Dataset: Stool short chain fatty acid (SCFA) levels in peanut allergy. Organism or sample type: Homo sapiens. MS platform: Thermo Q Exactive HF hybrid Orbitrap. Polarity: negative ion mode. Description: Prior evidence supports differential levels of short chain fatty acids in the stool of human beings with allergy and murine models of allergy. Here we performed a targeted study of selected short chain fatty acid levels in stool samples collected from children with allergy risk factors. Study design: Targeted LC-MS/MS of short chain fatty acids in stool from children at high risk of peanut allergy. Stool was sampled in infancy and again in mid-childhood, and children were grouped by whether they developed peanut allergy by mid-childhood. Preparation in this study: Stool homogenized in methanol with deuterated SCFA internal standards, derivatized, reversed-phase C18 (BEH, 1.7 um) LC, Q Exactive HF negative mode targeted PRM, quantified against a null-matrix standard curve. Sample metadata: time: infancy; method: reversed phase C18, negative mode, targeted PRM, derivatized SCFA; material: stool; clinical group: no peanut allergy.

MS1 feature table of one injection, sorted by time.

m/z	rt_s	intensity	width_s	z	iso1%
179.034	368	6.7e3	17	-	-
154.014	369	2.0e4	4	-	-
282.880	369	7.0e3	6	-	-
492.806	369	5.7e3	4	-	-
254.942	369	5.7e3	3	-	-
354.898	369	5.3e3	4	-	-
355.856	369	9.0e3	57	-	-
182.988	369	6.1e3	4	-	-
168.948	369	6.1e3	4	-	-
366.888	369	8.3e3	62	-	-
196.921	370	8.0e3	63	-	-
321.121	370	7.2e3	2	-	-
174.996	370	2.3e4	8	-	-
235.990	370	1.6e4	8	-	-
207.052	370	9.9e3	4	-	-
294.915	370	5.1e3	3	-	-
429.088	371	1.3e4	3	-	-
432.999	371	1.3e4	3	-	-
210.929	371	5.5e3	4	-	-
200.919	371	5.3e3	5	-	-
161.035	371	2.7e4	3	-	-
386.121	371	2.4e4	2	-	-
388.137	371	2.3e4	3	-	-
368.122	371	1.9e4	2	-	-
465.009	371	1.7e4	3	-	-
435.975	371	1.6e4	2	-	-
470.057	371	1.4e4	3	-	-
199.899	371	1.4e4	3	-	-
380.029	371	1.3e4	3	-	-
378.031	371	1.3e4	2	-	-
396.082	371	1.3e4	3	-	-
493.010	371	1.2e4	2	-	-
207.054	371	1.1e4	2	-	-
241.102	371	1.1e4	3	-	-
366.092	371	1.0e4	2	-	-
362.098	371	9.8e3	2	-	-
199.939	371	9.2e3	25	-	-
212.984	371	8.4e3	18	-	-
374.121	371	8.3e3	3	-	-
378.846	371	8.1e3	11	-	-
299.102	371	7.9e3	2	-	-
439.033	371	7.9e3	2	-	-
335.079	371	7.6e3	2	-	-
413.095	371	7.2e3	2	-	-
402.127	371	7.0e3	2	-	-
162.982	371	6.4e3	25	-	-
155.873	371	5.9e3	26	-	-
168.920	371	5.6e3	7	-	-
174.914	371	2.7e4	6	-	-
388.075	371	1.8e4	3	-	-
235.862	371	1.8e4	11	-	-
342.095	371	1.8e4	4	-	-
280.094	371	1.5e4	3	-	-
228.960	371	1.5e4	66	-	-
192.041	371	1.4e4	3	-	-
414.074	371	1.1e4	2	-	-
417.926	371	1.1e4	25	-	-
324.883	371	9.1e3	61	-	-
263.150	371	8.5e3	44	-	-
342.825	371	8.1e3	62	-	-
171.019	371	7.9e3	13	-	-
456.063	371	7.8e3	3	-	-
178.062	371	7.7e3	4	-	-
489.872	371	6.5e3	6	-	-
344.980	371	6.4e3	25	-	-
332.932	371	5.7e3	2	-	-
446.035	371	5.5e3	2	-	-
245.947	371	5.2e3	4	-	-
339.912	372	9.2e3	7	-	-
199.058	372	8.2e3	30	-	-
228.979	372	7.5e3	41	-	-
261.135	372	7.2e3	27	-	-
266.910	372	6.1e3	14	-	-
325.907	372	5.6e3	24	-	-
228.994	372	6.3e3	3	-	-
316.907	372	7.6e3	39	-	-
227.967	372	6.9e3	2	-	-
174.933	372	6.2e3	27	-	-
199.899	372	1.3e4	2	-	-
174.002	372	8.1e3	62	-	-
489.830	372	7.3e3	29	-	-
423.008	372	7.0e3	2	-	-
254.078	372	5.2e3	2	-	-
421.011	373	2.4e4	3	-	-
392.781	373	7.9e3	36	-	-
366.931	373	7.3e3	6	-	-
301.031	373	6.4e3	2	-	-
410.813	373	6.0e3	3	-	-
155.071	374	7.4e3	61	-	-
389.102	374	6.3e3	2	-	-
277.937	374	6.0e3	31	-	-
437.815	374	5.5e3	4	-	-
334.881	374	7.8e3	14	-	-
320.865	374	5.3e3	2	-	-
436.878	374	1.1e4	66	-	-
207.984	374	8.2e3	10	-	-
169.011	374	6.2e3	5	-	-
156.894	374	5.9e3	4	-	-
174.996	374	2.4e4	10	-	-
181.016	374	1.2e4	9	-	-
255.822	374	7.9e3	9	-	-
243.011	374	6.5e3	22	-	-
208.977	374	5.2e3	2	-	-
170.870	375	3.0e4	39	-	-
172.867	375	1.9e4	40	-	-
235.990	375	1.7e4	9	-	-
199.899	375	1.2e4	2	-	-
187.934	375	7.1e3	20	-	-
182.945	375	6.7e3	33	-	-
168.948	375	5.4e3	3	-	-
155.034	375	5.3e3	1	-	-
232.764	375	1.1e4	57	-	-
352.920	375	7.1e3	4	-	-
482.812	375	6.3e3	18	-	-
165.931	375	5.7e3	7	-	-
272.945	375	5.6e3	4	-	-
289.891	375	5.1e3	3	-	-
492.806	375	5.8e3	8	-	-
183.913	375	5.8e3	8	-	-
284.932	375	5.6e3	4	-	-
423.844	375	5.2e3	5	-	-
339.912	375	9.3e3	2	-	-
323.939	375	6.0e3	4	-	-
327.907	375	5.6e3	8	-	-
199.899	376	1.5e4	5	-	-
230.766	376	8.8e3	34	-	-
173.118	376	8.1e3	63	-	-
421.843	376	6.4e3	14	-	-
396.882	376	6.3e3	3	-	-
385.940	376	5.8e3	8	-	-
265.911	376	5.4e3	6	-	-
220.913	376	5.2e3	6	-	-
284.955	376	7.3e3	25	-	-
165.019	376	6.3e3	28	-	-
235.962	376	6.2e3	14	-	-
283.930	376	6.1e3	8	-	-
167.071	376	5.5e3	5	-	-
228.964	376	5.2e3	5	-	-
197.923	376	6.9e3	28	-	-
189.870	376	6.3e3	2	-	-
389.892	376	5.4e3	31	-	-
411.855	376	5.3e3	4	-	-
226.911	376	5.1e3	5	-	-
180.929	376	9.9e3	2	-	-
339.911	376	7.3e3	3	-	-
488.895	376	6.1e3	2	-	-
170.833	377	6.0e3	12	-	-
219.862	377	7.3e3	15	-	-
294.129	378	2.0e4	4	-	-
174.916	378	1.6e4	2	-	-
235.864	378	1.2e4	2	-	-
320.118	378	8.2e3	3	-	-
226.900	378	6.4e3	2	-	-
301.031	378	5.2e3	5	-	-
323.100	379	1.2e4	3	-	-
291.110	379	1.2e4	4	-	-
332.923	379	1.0e4	32	-	-
168.905	379	9.0e3	25	-	-
264.873	379	6.0e3	6	-	-
347.137	379	1.9e4	3	-	-
293.885	379	1.9e4	64	-	-
377.858	379	5.6e3	12	-	-
339.912	379	9.4e3	2	-	-
336.168	379	7.9e3	2	-	-
291.074	379	5.5e3	2	-	-
166.907	379	2.4e4	64	-	-
197.889	379	9.4e3	48	-	-
196.944	379	8.9e3	10	-	-
177.952	379	6.2e3	22	-	-
435.895	379	6.0e3	3	-	-
396.882	379	5.7e3	4	-	-
180.812	380	8.3e3	24	-	-
257.819	380	7.0e3	21	-	-
287.913	380	6.4e3	26	-	-
385.834	380	5.9e3	14	-	-
250.888	380	5.8e3	8	-	-
322.153	380	5.9e3	2	-	-
374.148	380	5.5e3	3	-	-
377.844	380	5.4e3	6	-	-
489.872	380	5.2e3	8	-	-
225.916	380	8.1e3	15	-	-
339.911	380	7.1e3	3	-	-
162.838	381	3.0e4	38	-	-
174.914	381	2.3e4	3	-	-
235.861	381	1.6e4	3	-	-
180.929	381	1.1e4	5	-	-
165.931	381	5.2e3	4	-	-
348.860	382	8.0e3	40	-	-
237.956	382	6.2e3	2	-	-
160.962	382	5.4e3	3	-	-
437.815	382	5.4e3	5	-	-
209.919	382	5.2e3	5	-	-
337.116	382	6.7e3	2	-	-
362.184	382	1.2e4	2	-	-
351.901	382	7.9e3	16	-	-
362.941	382	6.3e3	4	-	-
185.118	382	5.7e3	2	-	-
240.903	382	5.5e3	1	-	-
294.915	382	5.2e3	7	-	-
235.990	382	1.7e4	6	-	-
